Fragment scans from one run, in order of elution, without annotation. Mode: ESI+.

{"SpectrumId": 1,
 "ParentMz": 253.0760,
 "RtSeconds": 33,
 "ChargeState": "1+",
 "productMz": [84.9597,133.0347,161.0294,188.9557,198.9402,207.0710,216.9505,234.9609,234.9943,235.9620],
 "i": [13,5,92,5,5,12,79,100,6,7]}

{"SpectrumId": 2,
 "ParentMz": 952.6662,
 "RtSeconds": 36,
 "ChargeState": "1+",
 "productMz": [96.9217,98.9190,112.8957,114.8930,116.8910,224.8652,270.7962,272.7961,274.7918,288.7682],
 "i": [36,17,100,49,6,3,7,10,3,7]}

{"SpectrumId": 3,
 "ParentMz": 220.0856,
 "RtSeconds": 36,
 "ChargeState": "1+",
 "productMz": [80.9480,82.9449,90.9767,91.9800,126.0917,130.1226,144.1019,159.0505,177.0611,202.8856],
 "i": [5,100,20,4,4,43,3,25,12,31]}

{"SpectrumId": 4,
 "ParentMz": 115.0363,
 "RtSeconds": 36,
 "productMz": [93.8645,111.0190,115.0364],
 "i": [3,4,100]}

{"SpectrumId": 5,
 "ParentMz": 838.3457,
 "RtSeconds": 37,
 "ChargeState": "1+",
 "productMz": [80.9478,96.9217,98.9189,112.8957,114.8931,116.8909,196.8649,225.9428,254.8234,256.8210],
 "i": [17,27,16,100,79,8,5,4,22,19]}

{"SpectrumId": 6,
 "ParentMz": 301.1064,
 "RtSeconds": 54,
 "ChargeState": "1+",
 "productMz": [69.0700,71.0856,109.1014,157.0978,203.0003,209.0597,221.0105,227.0235,244.0269,260.0445],
 "i": [5,6,4,4,35,37,100,6,4,4]}

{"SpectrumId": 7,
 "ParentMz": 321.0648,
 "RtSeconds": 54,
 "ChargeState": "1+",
 "productMz": [154.9821,199.0078,209.0593,211.0081,222.0139,223.0120,228.9813,229.0184,241.0220,246.9796],
 "i": [4,16,6,16,7,12,32,100,5,24]}

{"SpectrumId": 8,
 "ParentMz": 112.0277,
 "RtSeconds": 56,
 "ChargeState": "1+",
 "productMz": [56.9651,57.0338,70.0288,75.0097,84.0150,90.0148,93.0203,96.0081,99.0202,112.0282],
 "i": [17,7,4,18,100,6,82,3,5,2]}

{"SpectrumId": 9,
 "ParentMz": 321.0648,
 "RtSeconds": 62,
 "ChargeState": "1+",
 "productMz": [149.0124,154.9822,161.0281,172.9924,199.0078,211.0079,228.9761,229.0183,246.9786,247.0281],
 "i": [5,4,4,2,12,18,30,100,34,3]}

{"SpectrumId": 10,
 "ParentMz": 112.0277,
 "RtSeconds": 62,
 "productMz": [56.9651,57.0338,74.9753,75.0096,75.0440,84.0149,90.0149,93.0202,99.0202,112.0282],
 "i": [15,4,2,15,2,100,5,75,4,2]}

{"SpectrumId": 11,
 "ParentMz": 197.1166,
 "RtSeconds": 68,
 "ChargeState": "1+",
 "productMz": [95.0853,107.0853,133.0347,133.1012,135.1167,156.0507,168.9803,176.0405,179.1063,197.1152],
 "i": [50,36,36,35,58,41,49,37,100,100]}

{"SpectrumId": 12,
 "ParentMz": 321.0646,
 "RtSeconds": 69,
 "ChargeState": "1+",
 "productMz": [149.0121,154.9817,161.0285,162.9896,199.0079,211.0078,228.0235,228.9722,229.0183,246.9787],
 "i": [4,2,2,2,13,15,3,26,100,38]}

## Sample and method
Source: Hylobates lar
Acquired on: Q Exactive
Material: feces
Method: LC-MS/MS, Q Exactive, DDA
Extract: 50% methanol
Data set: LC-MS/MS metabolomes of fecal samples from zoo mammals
